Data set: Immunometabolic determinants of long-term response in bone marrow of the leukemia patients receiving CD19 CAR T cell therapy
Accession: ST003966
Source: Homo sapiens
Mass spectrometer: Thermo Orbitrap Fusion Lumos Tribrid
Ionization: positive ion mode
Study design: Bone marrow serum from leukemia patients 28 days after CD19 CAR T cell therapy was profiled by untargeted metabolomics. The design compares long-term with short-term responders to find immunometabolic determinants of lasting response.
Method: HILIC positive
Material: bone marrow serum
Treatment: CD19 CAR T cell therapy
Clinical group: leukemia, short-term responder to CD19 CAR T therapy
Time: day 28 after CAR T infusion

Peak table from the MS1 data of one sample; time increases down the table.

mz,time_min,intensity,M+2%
429.336,1.39,7.6e5,-
437.326,1.39,6.2e5,-
584.489,1.39,5.6e5,-
559.056,1.39,5.5e5,-
531.441,1.39,5.3e5,-
489.357,1.39,4.7e5,-
480.369,1.39,4.5e5,-
565.446,1.39,4.3e5,-
499.379,1.39,4.3e5,-
451.342,1.39,4.3e5,-
552.425,1.39,4.0e5,-
347.295,1.39,3.6e5,-
569.477,1.39,3.6e5,-
449.327,1.39,3.5e5,-
511.399,1.39,3.4e5,-
243.183,1.39,3.1e5,-
427.321,1.39,3.0e5,-
393.300,1.39,2.8e5,-
301.090,1.39,2.7e5,-
409.295,1.39,2.6e5,-
537.415,1.40,8.8e5,-
479.337,1.40,8.4e5,-
532.369,1.40,8.1e5,-
530.372,1.40,6.5e5,-
483.368,1.40,6.4e5,-
490.280,1.40,6.0e5,-
509.382,1.40,5.4e5,-
494.392,1.40,4.2e5,-
435.311,1.40,3.1e5,-
526.410,1.40,3.1e5,-
292.118,1.40,2.8e5,-
430.301,1.41,2.1e6,-
379.284,1.41,1.6e6,-
450.317,1.41,8.4e5,-
541.446,1.41,8.2e5,-
312.115,1.41,6.0e5,-
603.420,1.41,5.7e5,-
203.062,1.41,5.3e5,-
405.337,1.41,5.2e5,-
280.154,1.41,4.8e5,-
506.428,1.41,4.4e5,-
249.160,1.41,3.7e5,-
539.709,1.41,3.6e5,-
251.185,1.41,3.1e5,-
196.145,1.41,3.0e5,-
170.118,1.41,2.9e5,-
335.279,1.41,2.9e5,-
330.264,1.41,2.7e5,-
173.133,1.41,2.6e5,-
321.279,1.41,2.2e5,-
519.404,1.42,1.7e6,-
311.207,1.42,1.5e6,-
472.330,1.42,1.1e6,-
574.399,1.42,8.7e5,-
556.457,1.42,5.9e5,-
112.076,1.42,5.3e5,-
391.167,1.42,4.8e5,-
427.167,1.42,4.6e5,-
561.413,1.42,4.0e5,-
646.450,1.42,3.8e5,-
361.274,1.42,3.4e5,-
733.512,1.42,3.3e5,-
496.362,1.42,2.6e5,-
423.347,1.42,2.6e5,-
169.122,1.42,2.4e5,-
296.132,1.42,1.9e5,-
581.239,1.43,2.1e6,-
184.061,1.43,2.0e6,-
474.327,1.43,1.9e6,-
219.077,1.43,1.2e6,-
155.118,1.43,8.9e5,-
209.138,1.43,8.7e5,-
487.399,1.43,6.8e5,-
123.080,1.43,5.9e5,-
203.081,1.43,5.2e5,-
407.352,1.43,5.1e5,-
425.363,1.43,5.1e5,-
166.097,1.43,4.7e5,-
247.088,1.43,4.1e5,-
221.154,1.43,4.0e5,-
171.055,1.43,2.8e5,-
286.098,1.43,2.6e5,-
294.206,1.43,2.5e5,-
107.049,1.44,1.7e6,-
114.091,1.44,1.7e6,-
223.169,1.44,1.4e6,-
315.134,1.44,1.2e6,-
416.228,1.44,1.1e6,-
516.356,1.44,7.0e5,-
589.404,1.44,6.4e5,-
311.222,1.44,5.5e5,-
205.159,1.44,4.3e5,-
777.540,1.44,3.8e5,-
719.496,1.44,2.5e5,-
277.155,1.44,2.5e5,-
243.113,1.44,2.2e5,-
115.075,1.44,2.1e5,-
265.179,1.44,2.0e5,-
132.044,1.45,1.3e6,-
158.060,1.45,1.0e6,-
